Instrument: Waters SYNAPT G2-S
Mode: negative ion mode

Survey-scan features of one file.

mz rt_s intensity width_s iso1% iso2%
525.235 524 1.2e5 8 - -
481.209 525 4.2e5 5 22 6
293.106 525 1.3e5 19 12 7
503.191 525 6.9e4 6 24 -
297.113 525 5.2e4 5 21 -
441.177 525 4.8e4 6 24 -
329.161 525 3.7e4 5 - -
511.256 527 7.7e5 5 24 -
495.261 527 1.3e5 8 25 -
413.218 527 9.1e4 6 22 -
497.240 527 5.6e4 5 25 -
427.198 527 5.0e4 27 - -
324.001 527 3.3e4 18 22 10
251.096 527 3.3e4 19 - -
329.176 528 5.4e4 11 20 -
493.211 529 4.5e5 5 22 9
244.155 529 1.2e5 5 13 -
285.186 529 8.7e4 6 17 -
518.278 529 6.6e4 3 30 -
523.256 529 4.7e4 5 27 -
459.204 529 4.0e4 5 25 -
363.219 530 5.7e4 4 - -
393.064 530 3.8e4 14 18 -
481.246 531 1.2e6 4 24 4
319.192 531 1.3e5 4 16 -
657.280 531 8.5e4 5 31 8
411.203 531 5.6e4 8 21 -
995.470 531 4.3e4 4 56 22
222.114 531 3.2e4 4 - -
489.215 532 3.8e5 5 25 -
477.251 532 2.6e5 5 24 -
313.181 532 4.3e4 5 19 -
509.276 532 3.6e4 5 31 -
317.161 533 4.1e4 4 - -
1003.438 533 3.9e4 5 52 -
531.223 533 3.3e4 5 26 -
491.231 534 3.8e6 6 26 -
315.197 534 4.0e5 5 18 -
1005.454 534 2.3e5 4 51 18
319.050 534 4.9e4 10 13 7
339.076 534 3.3e4 21 14 -
331.192 535 2.2e6 7 18 -
497.278 535 1.1e6 5 25 4
505.210 535 2.7e5 5 23 -
553.104 535 2.1e5 47 23 10
845.415 535 5.8e4 5 46 18
1011.501 535 5.2e4 4 55 20
527.192 536 4.9e4 6 29 -
377.071 537 1.4e6 13 17 5
475.199 537 5.9e5 4 23 -
299.166 537 8.6e4 4 19 -
473.183 537 5.3e4 4 27 -
198.113 537 4.5e4 4 - -
685.376 537 3.9e4 7 41 11
333.201 539 5.6e4 7 - -
399.180 539 5.1e4 7 27 -
231.014 539 5.1e4 18 10 -
299.006 539 5.0e4 13 14 9
495.226 540 2.9e5 5 23 6
329.176 540 9.6e4 5 20 -
517.208 540 5.3e4 5 28 -
461.184 540 4.7e4 5 27 -
149.060 541 2.3e5 20 8 -
495.261 541 1.4e5 6 23 -
477.214 541 8.9e4 5 24 -
479.267 542 3.6e5 5 24 4
213.059 542 8.0e4 16 11 4
229.018 543 1.5e6 20 8 -
327.161 543 4.9e4 6 22 -
349.203 544 4.5e5 4 18 -
409.097 544 1.4e5 11 19 7
345.157 544 8.5e4 4 12 3
335.187 544 5.9e4 5 19 -
489.215 545 1.4e5 9 25 -
477.251 546 4.0e4 6 27 -
541.214 546 3.7e4 5 27 -
329.177 547 2.2e5 9 18 -
319.123 547 8.8e4 27 15 -
303.197 547 8.0e4 5 18 -
339.055 547 4.8e4 12 15 6
369.156 547 4.3e4 7 20 -
343.177 547 3.2e4 5 - -
463.199 548 1.5e5 6 23 -
479.230 548 4.5e4 5 26 -
537.219 549 1.5e5 5 26 -
481.246 551 8.7e5 4 23 4
493.246 551 2.0e5 8 23 -
319.192 551 1.1e5 4 17 -
377.180 552 5.8e4 6 22 34
375.146 553 4.3e4 5 23 -
389.162 554 1.5e5 5 20 -
429.049 554 1.1e5 26 14 -
477.178 556 5.0e4 4 22 -
333.208 557 1.0e5 6 18 -
491.231 559 3.0e5 5 24 -
495.226 559 1.3e5 5 23 -
335.223 561 4.8e4 5 20 -
363.092 562 3.2e5 14 17 6
493.245 564 8.0e4 5 23 -
349.203 564 6.6e4 5 20 -
617.116 564 4.8e4 12 29 14
151.076 569 1.4e6 23 8 -
993.108 569 6.4e4 23 41 -
331.192 570 4.4e4 6 19 -
739.082 571 1.3e5 24 27 -
335.223 571 3.6e4 4 20 -
231.033 572 1.1e7 24 8 5
371.208 572 2.8e5 4 18 3
485.058 575 1.5e6 32 18 10
411.203 575 5.2e4 5 23 -
661.091 582 6.7e4 38 26 14
315.197 583 1.3e5 4 18 2
501.031 583 3.5e4 36 21 19
507.039 586 3.4e4 36 19 -
491.230 587 4.9e4 6 29 -
299.165 593 4.5e4 5 18 -
245.049 596 3.7e4 25 13 7
385.224 601 8.7e5 4 18 3
453.212 601 5.8e4 4 22 5
639.249 601 5.2e4 5 31 11
277.112 602 3.6e4 29 14 6
277.021 604 1.1e5 25 11 8
275.096 609 1.0e5 28 12 4
249.150 609 4.9e4 5 16 -
309.102 615 8.1e5 28 11 5
217.091 618 6.5e5 50 9 3
308.006 618 3.2e5 19 12 8
228.049 618 7.0e4 20 - -
229.054 628 6.4e4 24 11 -
524.281 631 3.5e4 4 27 5
429.049 640 1.9e5 108 15 -
539.125 648 1.2e5 112 - -
460.285 653 6.5e4 4 22 -
550.354 653 4.9e4 4 27 5
540.333 662 1.8e5 5 24 4
480.312 662 9.8e4 5 23 4
325.185 670 6.2e4 82 21 -
436.285 675 3.8e4 5 23 -
526.354 676 6.0e5 4 24 4
466.332 676 4.3e5 4 22 3
552.370 686 2.3e5 6 25 5
462.301 686 1.7e5 5 23 6
492.348 686 1.5e5 6 24 4
344.154 698 5.0e4 35 18 6
568.365 715 3.0e5 4 27 5
508.343 715 2.0e5 4 23 4
464.317 729 5.6e4 5 22 -
327.234 743 2.2e5 4 22 2
395.222 743 5.0e4 4 24 3
303.233 755 6.1e4 5 21 2
301.158 756 2.3e5 26 14 2
369.146 756 4.6e4 28 16 3
339.200 811 3.7e4 138 22 7
281.121 841 7.0e4 50 15 -
429.047 848 1.9e5 34 14 6
561.106 848 1.7e5 28 23 8
545.243 850 3.6e4 13 28 10
539.123 854 7.6e5 18 23 7
407.065 854 5.2e5 23 14 5
469.081 854 4.8e4 23 19 9
231.032 854 3.8e4 31 10 5
197.807 860 1.4e5 16 1 40
195.810 860 1.1e5 16 1 -
160.841 860 3.2e4 18 - -
309.101 867 1.1e5 17 12 6
